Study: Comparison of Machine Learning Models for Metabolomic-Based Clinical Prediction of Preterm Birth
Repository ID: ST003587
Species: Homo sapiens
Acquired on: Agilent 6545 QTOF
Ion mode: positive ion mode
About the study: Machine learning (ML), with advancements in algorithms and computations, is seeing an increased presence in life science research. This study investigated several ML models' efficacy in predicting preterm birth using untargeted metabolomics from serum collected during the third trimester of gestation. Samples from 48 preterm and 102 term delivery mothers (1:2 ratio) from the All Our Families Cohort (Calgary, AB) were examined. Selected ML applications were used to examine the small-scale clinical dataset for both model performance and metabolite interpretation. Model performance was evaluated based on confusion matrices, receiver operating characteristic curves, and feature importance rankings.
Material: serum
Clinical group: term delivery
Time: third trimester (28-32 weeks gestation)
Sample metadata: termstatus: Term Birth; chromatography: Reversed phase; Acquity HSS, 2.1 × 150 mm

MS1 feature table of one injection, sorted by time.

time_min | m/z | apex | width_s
1.28 | 180.101 | 2.0e3 | 4
1.28 | 138.091 | 1.5e3 | 5
1.28 | 247.078 | 1.3e3 | 6
1.28 | 260.112 | 1.0e3 | 4
1.28 | 200.164 | 9.9e2 | 4
1.28 | 124.086 | 9.6e2 | 4
1.28 | 170.118 | 7.6e2 | 5
1.28 | 184.057 | 7.2e2 | 7
1.28 | 323.027 | 6.1e2 | 5
1.28 | 200.126 | 5.9e2 | 4
1.28 | 305.120 | 5.3e2 | 9
1.28 | 260.043 | 5.3e2 | 4
1.28 | 264.113 | 5.2e2 | 9
1.28 | 219.134 | 5.2e2 | 5
1.28 | 282.143 | 5.2e2 | 3
1.28 | 230.139 | 5.1e2 | 5
1.28 | 130.526 | 5.1e2 | 7
1.28 | 227.103 | 4.7e2 | 3
1.28 | 269.113 | 4.5e2 | 3
1.28 | 176.127 | 4.5e2 | 5
1.28 | 236.999 | 1.5e3 | 5
1.28 | 241.154 | 1.5e3 | 7
1.28 | 337.145 | 1.4e3 | 7
1.28 | 176.549 | 9.1e2 | 7
1.28 | 196.095 | 7.8e2 | 5
1.28 | 284.098 | 7.3e2 | 6
1.28 | 210.112 | 6.4e2 | 9
1.28 | 212.128 | 5.5e2 | 4
1.28 | 287.195 | 4.6e2 | 9
1.28 | 303.029 | 4.6e2 | 4
1.29 | 276.143 | 1.8e3 | 5
1.29 | 214.069 | 1.2e3 | 10
1.29 | 233.099 | 9.4e2 | 8
1.29 | 326.243 | 6.7e2 | 4
1.29 | 205.067 | 6.6e2 | 6
1.29 | 89.070 | 6.5e2 | 6
1.29 | 235.997 | 5.2e2 | 7
1.29 | 170.092 | 4.5e2 | 5
1.29 | 221.033 | 2.9e3 | 7
1.29 | 261.094 | 1.3e3 | 9
1.29 | 209.089 | 9.2e2 | 8
1.29 | 175.047 | 8.6e2 | 7
1.30 | 172.040 | 1.1e3 | 7
1.30 | 139.075 | 8.0e2 | 6
1.31 | 269.185 | 1.4e3 | 8
1.31 | 143.032 | 1.1e3 | 8
1.31 | 162.017 | 9.0e2 | 7
1.31 | 174.080 | 5.4e2 | 10
1.32 | 244.994 | 2.6e3 | 7
1.32 | 357.006 | 7.7e2 | 5
1.32 | 333.046 | 4.9e2 | 7
1.32 | 337.041 | 2.6e3 | 10
1.32 | 260.966 | 4.9e2 | 11
1.33 | 159.063 | 1.5e3 | 8
1.36 | 262.096 | 6.3e2 | 7
1.37 | 120.014 | 4.7e2 | 11
1.37 | 201.073 | 1.2e3 | 15
1.37 | 200.089 | 8.2e2 | 8
1.38 | 140.040 | 1.7e3 | 13
1.38 | 174.019 | 9.4e2 | 6
1.38 | 94.018 | 8.2e2 | 14
1.38 | 321.016 | 4.6e2 | 15
1.38 | 216.029 | 9.4e2 | 6
1.39 | 199.058 | 2.0e3 | 15
1.39 | 291.167 | 5.1e2 | 8
1.39 | 238.013 | 1.1e3 | 15
1.39 | 115.075 | 4.6e2 | 6
1.40 | 217.104 | 2.1e3 | 8
1.40 | 215.069 | 1.6e3 | 4
1.41 | 259.025 | 1.1e3 | 14
1.43 | 90.008 | 4.8e2 | 12
1.44 | 136.048 | 4.8e2 | 12
1.45 | 133.535 | 8.0e2 | 5
1.45 | 379.051 | 5.2e2 | 4
1.46 | 85.498 | 8.7e2 | 15
1.46 | 131.929 | 4.8e2 | 15
1.47 | 188.000 | 1.2e3 | 15
1.47 | 218.104 | 4.8e2 | 11
1.47 | 172.133 | 4.8e2 | 7
1.47 | 240.084 | 3.4e3 | 7
1.47 | 94.504 | 2.1e3 | 13
1.48 | 117.054 | 1.7e3 | 6
1.48 | 219.017 | 9.1e2 | 5
1.48 | 311.065 | 8.3e2 | 6
1.48 | 107.523 | 6.5e2 | 5
1.48 | 146.974 | 4.8e2 | 15
1.48 | 211.069 | 1.5e3 | 6
1.48 | 156.036 | 5.4e2 | 15
1.48 | 226.068 | 5.1e2 | 20
1.49 | 228.084 | 1.2e3 | 9
1.49 | 112.112 | 5.5e2 | 5
1.49 | 179.057 | 5.1e2 | 5
1.50 | 175.060 | 4.8e2 | 6
1.50 | 75.010 | 1.8e3 | 11
1.50 | 249.028 | 1.0e3 | 5
1.50 | 269.087 | 9.3e2 | 7
1.50 | 224.127 | 4.9e2 | 8
1.51 | 215.089 | 1.8e3 | 7
1.51 | 186.149 | 9.8e2 | 7
1.51 | 154.123 | 6.9e2 | 6
1.51 | 162.998 | 6.7e2 | 5
1.52 | 276.143 | 2.8e3 | 9
1.52 | 176.029 | 7.2e2 | 6
1.52 | 196.095 | 5.7e2 | 11
1.53 | 327.190 | 6.6e2 | 9
1.53 | 229.067 | 1.5e3 | 26
1.54 | 250.105 | 4.6e2 | 4
1.55 | 327.095 | 9.2e2 | 5
1.55 | 316.136 | 1.6e3 | 7
1.55 | 295.158 | 8.2e2 | 9
1.56 | 280.091 | 1.6e3 | 8
1.56 | 232.026 | 6.0e2 | 7
1.57 | 154.084 | 2.4e3 | 5
1.57 | 365.141 | 8.2e2 | 9
1.57 | 217.154 | 8.0e2 | 4
1.57 | 191.023 | 5.5e2 | 7
1.57 | 262.096 | 2.0e3 | 6
1.57 | 109.076 | 9.7e2 | 5
1.57 | 393.189 | 8.1e2 | 3
1.57 | 285.177 | 6.1e2 | 2
1.58 | 262.060 | 5.0e2 | 7
1.58 | 312.119 | 6.1e2 | 5
1.59 | 128.070 | 2.1e3 | 6
1.59 | 354.143 | 7.6e2 | 7
1.60 | 100.076 | 4.8e2 | 11
1.60 | 163.048 | 9.5e2 | 7
1.61 | 98.060 | 2.3e3 | 6
1.61 | 108.531 | 4.6e2 | 7
1.61 | 260.113 | 4.7e2 | 5
1.62 | 190.108 | 9.3e2 | 7
1.63 | 138.053 | 2.8e3 | 5
1.64 | 182.080 | 1.8e3 | 6
1.65 | 242.100 | 7.6e2 | 12
1.66 | 113.030 | 5.7e2 | 22
1.66 | 189.006 | 5.1e2 | 2
1.68 | 251.136 | 1.7e3 | 6
1.68 | 251.021 | 5.5e2 | 6
1.68 | 238.116 | 4.7e2 | 5
1.68 | 241.067 | 4.8e2 | 11
1.69 | 186.056 | 7.8e2 | 5
1.69 | 87.019 | 6.7e2 | 22
1.69 | 191.079 | 5.3e2 | 5
1.69 | 118.028 | 5.1e2 | 10
1.69 | 146.974 | 5.1e2 | 25
1.69 | 152.069 | 1.2e3 | 19
1.69 | 246.206 | 7.4e2 | 7
1.70 | 150.052 | 3.4e3 | 10
1.70 | 204.123 | 7.9e2 | 10
1.70 | 198.989 | 5.9e2 | 13
1.71 | 225.122 | 5.0e2 | 8
1.72 | 116.070 | 3.4e3 | 7
1.73 | 66.004 | 2.6e3 | 55
1.73 | 165.063 | 9.1e2 | 6
1.73 | 88.076 | 7.9e2 | 6
1.73 | 102.001 | 7.1e2 | 5
1.73 | 247.105 | 8.1e2 | 11
1.74 | 96.044 | 5.2e2 | 4
1.74 | 365.086 | 5.9e2 | 6
1.75 | 146.118 | 7.1e2 | 6
1.75 | 214.077 | 5.6e2 | 9
1.75 | 175.060 | 2.3e3 | 5
1.75 | 162.036 | 1.7e3 | 6
1.75 | 237.035 | 1.3e3 | 7
1.75 | 323.064 | 6.4e2 | 8
1.76 | 289.089 | 3.4e3 | 6
1.76 | 197.078 | 6.0e2 | 6
1.77 | 198.148 | 1.9e3 | 4
1.77 | 284.110 | 8.8e2 | 11
1.77 | 166.047 | 7.5e2 | 8
1.77 | 227.051 | 5.4e2 | 6
1.77 | 219.054 | 4.7e2 | 4
1.78 | 133.051 | 1.4e3 | 5
1.78 | 178.010 | 4.6e2 | 54
1.79 | 155.068 | 2.4e3 | 7
1.79 | 169.059 | 1.3e3 | 3
1.79 | 314.120 | 9.0e2 | 12
1.79 | 104.026 | 4.8e2 | 4
1.79 | 131.001 | 2.3e3 | 25
1.79 | 109.023 | 6.9e2 | 6
1.79 | 124.991 | 6.8e2 | 5
1.79 | 361.077 | 5.3e2 | 4
1.80 | 188.128 | 4.8e2 | 10
1.80 | 112.991 | 8.8e2 | 32
1.80 | 303.035 | 5.5e2 | 9
1.80 | 131.533 | 4.8e2 | 3
1.81 | 143.001 | 5.6e2 | 5
1.81 | 235.048 | 3.0e3 | 8
1.81 | 179.079 | 1.0e3 | 9
1.81 | 227.052 | 5.7e2 | 12
1.81 | 56.964 | 4.5e2 | 38
1.82 | 169.055 | 1.6e3 | 2
1.82 | 72.937 | 1.0e3 | 125
1.82 | 247.109 | 5.2e2 | 1
1.84 | 151.096 | 1.2e3 | 6
1.85 | 191.972 | 8.2e2 | 60
1.85 | 137.019 | 7.6e2 | 57
1.85 | 286.044 | 5.8e2 | 28
1.85 | 141.958 | 3.4e3 | 126
1.85 | 303.145 | 1.3e3 | 5
1.85 | 91.504 | 4.5e2 | 11
1.86 | 95.026 | 1.2e3 | 7
1.86 | 90.948 | 1.5e3 | 127
1.86 | 201.073 | 1.1e3 | 22
1.86 | 175.083 | 8.9e2 | 6
1.87 | 255.084 | 1.8e3 | 8
1.87 | 247.113 | 5.9e2 | 8
1.87 | 118.028 | 5.1e2 | 6
1.87 | 147.052 | 7.1e2 | 9
1.89 | 157.047 | 7.4e2 | 7
1.89 | 275.109 | 1.4e3 | 10
1.90 | 187.058 | 1.2e3 | 7
1.90 | 143.067 | 2.2e3 | 10
1.90 | 259.078 | 1.3e3 | 8
1.90 | 193.997 | 1.2e3 | 57
1.90 | 217.099 | 4.8e2 | 12
1.91 | 235.035 | 3.1e3 | 6
1.91 | 119.090 | 5.2e2 | 9
1.91 | 212.128 | 4.9e2 | 5
1.91 | 116.016 | 1.0e3 | 6
1.92 | 210.074 | 2.7e3 | 8
1.94 | 149.037 | 6.2e2 | 7
1.94 | 171.020 | 2.5e3 | 7
1.94 | 291.168 | 7.9e2 | 8
1.94 | 124.544 | 6.1e2 | 11
1.95 | 269.113 | 1.4e3 | 8
1.95 | 189.123 | 9.8e2 | 6
1.95 | 180.101 | 5.5e2 | 10
1.95 | 99.034 | 4.7e2 | 11
1.95 | 269.185 | 1.7e3 | 9
1.95 | 100.076 | 1.3e3 | 10
1.96 | 90.091 | 1.3e3 | 12
1.96 | 217.038 | 7.6e2 | 8
1.96 | 147.003 | 2.6e3 | 9
1.96 | 276.131 | 4.7e2 | 6
1.97 | 181.058 | 9.7e2 | 8
1.97 | 189.012 | 1.9e3 | 12
1.98 | 139.034 | 3.0e3 | 7
1.98 | 277.059 | 1.1e3 | 7
1.98 | 232.087 | 4.7e2 | 8
1.98 | 159.076 | 4.5e2 | 7
1.98 | 155.030 | 4.5e2 | 47
1.98 | 246.206 | 6.9e2 | 7
1.99 | 113.523 | 1.9e3 | 7
2.01 | 204.123 | 1.5e3 | 7
2.01 | 182.079 | 7.8e2 | 9
2.01 | 77.513 | 6.3e2 | 35
2.02 | 273.094 | 1.1e3 | 14
2.02 | 239.102 | 5.0e2 | 8
2.03 | 105.935 | 5.4e2 | 101
2.03 | 183.063 | 1.0e3 | 7
2.05 | 217.154 | 2.9e3 | 13
2.05 | 234.133 | 1.3e3 | 13
2.05 | 239.077 | 1.0e3 | 6
2.05 | 253.118 | 1.3e3 | 7
2.06 | 321.141 | 7.5e2 | 16
2.06 | 88.075 | 6.9e2 | 8
2.07 | 246.103 | 2.4e3 | 8
2.07 | 262.128 | 5.6e2 | 11
2.08 | 170.154 | 1.6e3 | 8
2.08 | 188.128 | 4.7e2 | 7
2.09 | 83.085 | 6.6e2 | 6
2.10 | 239.175 | 5.7e2 | 7
2.11 | 159.065 | 5.2e2 | 10
2.11 | 144.048 | 2.8e3 | 4
2.13 | 127.073 | 1.3e3 | 7
2.13 | 189.043 | 2.0e3 | 5
2.13 | 118.047 | 8.9e2 | 6
2.13 | 281.091 | 5.7e2 | 6
2.14 | 122.096 | 1.4e3 | 11
2.14 | 81.009 | 5.7e2 | 7
2.15 | 164.068 | 5.2e2 | 8
2.16 | 97.008 | 6.9e2 | 105
2.17 | 242.100 | 6.1e2 | 7
2.18 | 289.125 | 6.3e2 | 12
2.19 | 227.052 | 8.8e2 | 8
2.19 | 166.048 | 7.6e2 | 11
2.21 | 101.060 | 1.2e3 | 5
2.21 | 210.074 | 9.6e2 | 10
2.21 | 132.053 | 6.6e2 | 7
2.21 | 124.076 | 6.2e2 | 8
2.22 | 160.076 | 5.6e2 | 6
2.22 | 163.034 | 5.1e2 | 6
2.22 | 240.084 | 9.7e2 | 9
2.23 | 162.091 | 1.6e3 | 8
2.23 | 124.028 | 1.6e3 | 6
2.23 | 247.049 | 1.3e3 | 7
2.23 | 155.001 | 9.3e2 | 7
2.23 | 186.074 | 7.9e2 | 7
2.23 | 172.075 | 6.4e2 | 8
2.23 | 167.056 | 5.5e2 | 7
2.23 | 139.036 | 9.9e2 | 9
2.24 | 98.518 | 1.2e3 | 5
2.24 | 157.047 | 2.1e3 | 7
2.24 | 99.044 | 1.0e3 | 6
2.27 | 320.095 | 8.2e2 | 9
2.27 | 267.134 | 2.9e3 | 7
2.27 | 228.066 | 8.9e2 | 8
2.27 | 98.060 | 5.6e2 | 7
2.27 | 214.077 | 4.7e2 | 11
2.28 | 164.920 | 6.4e2 | 47
2.28 | 321.016 | 4.7e2 | 56
2.28 | 168.046 | 1.8e3 | 8
2.29 | 204.123 | 5.8e2 | 7
2.32 | 182.985 | 8.2e2 | 89
2.32 | 216.196 | 5.9e2 | 9
2.33 | 247.128 | 9.2e2 | 7
2.36 | 228.969 | 6.5e2 | 36
2.37 | 155.068 | 6.7e2 | 8
2.37 | 149.020 | 5.0e2 | 10
2.39 | 160.097 | 7.6e2 | 6
2.39 | 237.119 | 6.7e2 | 7
2.40 | 164.032 | 9.1e2 | 5
2.42 | 334.173 | 5.3e2 | 12
2.44 | 130.086 | 2.9e3 | 6
2.44 | 111.091 | 1.5e3 | 5
2.44 | 365.167 | 5.1e2 | 14
2.44 | 91.504 | 4.7e2 | 38
2.44 | 157.096 | 2.7e3 | 3
2.45 | 279.100 | 5.0e2 | 8
2.45 | 229.104 | 8.1e2 | 16
2.45 | 305.085 | 5.4e2 | 11
2.46 | 136.075 | 1.0e3 | 6
2.46 | 217.100 | 4.7e2 | 13
2.47 | 163.034 | 1.5e3 | 6
2.47 | 201.073 | 1.7e3 | 8
2.47 | 224.089 | 1.2e3 | 8
2.47 | 202.144 | 9.6e2 | 9
2.48 | 209.092 | 3.3e3 | 8
2.48 | 152.068 | 1.3e3 | 7
2.48 | 168.063 | 1.2e3 | 8
2.48 | 227.186 | 1.6e3 | 8
2.49 | 234.133 | 2.5e3 | 10
2.49 | 215.053 | 6.1e2 | 9
2.51 | 275.109 | 1.0e3 | 11
2.52 | 188.097 | 1.1e3 | 7
2.52 | 243.083 | 1.8e3 | 13
2.52 | 226.104 | 8.7e2 | 6
2.54 | 172.096 | 1.6e3 | 8
2.54 | 118.065 | 6.1e2 | 8
2.54 | 77.039 | 1.2e3 | 7
2.54 | 105.069 | 1.0e3 | 7
2.55 | 210.050 | 3.0e3 | 7
2.55 | 324.160 | 1.6e3 | 6
2.55 | 265.154 | 1.4e3 | 7
2.55 | 132.052 | 6.6e2 | 7
2.55 | 189.073 | 6.6e2 | 8
2.56 | 95.049 | 3.4e3 | 7
2.56 | 250.038 | 9.1e2 | 5
2.56 | 296.080 | 8.8e2 | 6
2.56 | 91.054 | 2.5e3 | 7
2.56 | 283.165 | 1.4e3 | 13
2.56 | 93.070 | 1.3e3 | 7
2.56 | 266.010 | 4.5e2 | 6
2.57 | 188.068 | 3.1e3 | 6
2.57 | 102.046 | 1.0e3 | 7
2.57 | 282.119 | 9.7e2 | 5
2.57 | 119.072 | 7.9e2 | 6
2.57 | 225.123 | 6.6e2 | 10
2.57 | 150.062 | 5.1e2 | 5
2.58 | 471.230 | 1.3e3 | 7
2.58 | 280.091 | 7.4e2 | 5
2.58 | 273.094 | 6.7e2 | 12
2.58 | 167.068 | 5.2e2 | 14
2.59 | 191.079 | 7.4e2 | 8
2.59 | 279.131 | 8.5e2 | 8
2.59 | 98.060 | 5.6e2 | 8
2.59 | 310.127 | 5.0e2 | 18
2.60 | 92.536 | 2.0e3 | 6
2.60 | 175.107 | 1.0e3 | 10
2.61 | 124.064 | 4.8e2 | 4
2.61 | 189.043 | 3.0e3 | 6
2.61 | 113.049 | 6.4e2 | 6
2.62 | 118.046 | 2.1e3 | 6
2.62 | 229.068 | 1.4e3 | 10
2.63 | 328.138 | 1.2e3 | 18
2.63 | 87.081 | 1.2e3 | 6
2.64 | 222.127 | 2.3e3 | 8
2.64 | 184.028 | 8.5e2 | 8
2.65 | 107.951 | 6.7e2 | 83
2.65 | 221.128 | 1.2e3 | 6
2.66 | 228.092 | 6.4e2 | 11
2.66 | 224.089 | 2.0e3 | 6
2.66 | 90.028 | 1.2e3 | 7
2.66 | 253.152 | 6.2e2 | 5
2.66 | 159.065 | 6.1e2 | 7
2.66 | 187.057 | 4.9e2 | 6
2.66 | 155.068 | 4.8e2 | 6
2.67 | 203.053 | 1.6e3 | 7
2.67 | 211.057 | 6.3e2 | 16
2.68 | 173.080 | 9.1e2 | 9
2.69 | 158.118 | 1.1e3 | 6
2.69 | 131.552 | 5.7e2 | 7
2.69 | 286.181 | 5.4e2 | 4
2.70 | 106.041 | 8.8e2 | 7
2.70 | 114.091 | 2.3e3 | 7
2.70 | 204.123 | 1.0e3 | 6
2.71 | 216.054 | 6.3e2 | 7
2.71 | 261.059 | 5.7e2 | 6
2.72 | 125.071 | 1.7e3 | 5
2.75 | 128.951 | 8.1e2 | 190
